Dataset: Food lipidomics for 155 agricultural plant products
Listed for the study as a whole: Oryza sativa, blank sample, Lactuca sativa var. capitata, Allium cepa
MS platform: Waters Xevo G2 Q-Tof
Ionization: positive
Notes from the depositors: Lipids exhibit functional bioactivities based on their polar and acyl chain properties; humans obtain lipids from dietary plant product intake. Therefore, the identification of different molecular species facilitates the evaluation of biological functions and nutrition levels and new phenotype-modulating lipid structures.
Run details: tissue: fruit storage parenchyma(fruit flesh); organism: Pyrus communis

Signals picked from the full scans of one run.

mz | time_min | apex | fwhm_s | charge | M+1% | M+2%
772.579 | 4.81 | 3.8e2 | 8 | - | - | -
429.371 | 4.82 | 7.6e2 | 7 | - | - | -
708.573 | 4.84 | 6.9e2 | 6 | - | - | -
690.558 | 4.84 | 4.7e2 | 6 | - | - | -
705.568 | 4.84 | 4.6e2 | 6 | - | - | -
991.725 | 4.86 | 5.5e2 | 5 | - | - | -
600.493 | 4.86 | 3.4e2 | 5 | - | - | -
199.169 | 4.86 | 3.4e2 | 4 | - | - | -
301.213 | 4.86 | 3.3e2 | 10 | - | - | -
149.025 | 4.87 | 8.3e2 | 16 | - | - | -
694.451 | 4.87 | 4.1e2 | 5 | - | - | -
656.478 | 4.87 | 2.4e2 | 6 | - | - | -
996.659 | 4.88 | 6.6e2 | 4 | 1 | 35 | -
819.587 | 4.88 | 6.1e2 | 8 | - | - | -
750.628 | 4.88 | 5.7e2 | 7 | - | - | -
763.584 | 4.88 | 2.5e2 | 2 | - | - | -
713.501 | 4.88 | 2.3e2 | 5 | - | - | -
128.108 | 4.89 | 4.2e2 | 8 | - | - | -
637.562 | 4.89 | 2.8e2 | 2 | - | - | -
704.570 | 4.89 | 5.3e2 | 2 | - | - | -
715.509 | 4.89 | 4.8e2 | 4 | - | - | -
279.160 | 4.89 | 3.3e2 | 6 | - | - | -
158.155 | 4.89 | 3.2e2 | 5 | - | - | -
450.346 | 4.89 | 2.7e2 | 2 | - | - | -
816.575 | 4.90 | 7.6e2 | 7 | - | - | -
690.507 | 4.90 | 6.2e2 | 2 | 1 | 62 | -
778.638 | 4.90 | 3.9e2 | 3 | - | - | -
613.178 | 4.90 | 3.9e2 | 1 | - | - | -
716.529 | 4.90 | 7.3e2 | 8 | - | - | -
139.124 | 4.90 | 5.4e2 | 1 | - | - | -
183.151 | 4.90 | 3.3e2 | 23 | - | - | -
746.569 | 4.91 | 8.5e2 | 4 | - | - | -
392.276 | 4.91 | 6.3e2 | 2 | - | - | -
209.085 | 4.91 | 4.5e2 | 1 | - | - | -
551.532 | 4.91 | 2.5e2 | 3 | - | - | -
712.491 | 4.91 | 8.3e2 | 10 | - | - | -
188.958 | 4.91 | 6.8e2 | 3 | - | - | -
430.386 | 4.91 | 6.4e2 | 3 | - | - | -
711.482 | 4.91 | 4.3e2 | 3 | - | - | -
1196.852 | 4.91 | 2.3e2 | 3 | - | - | -
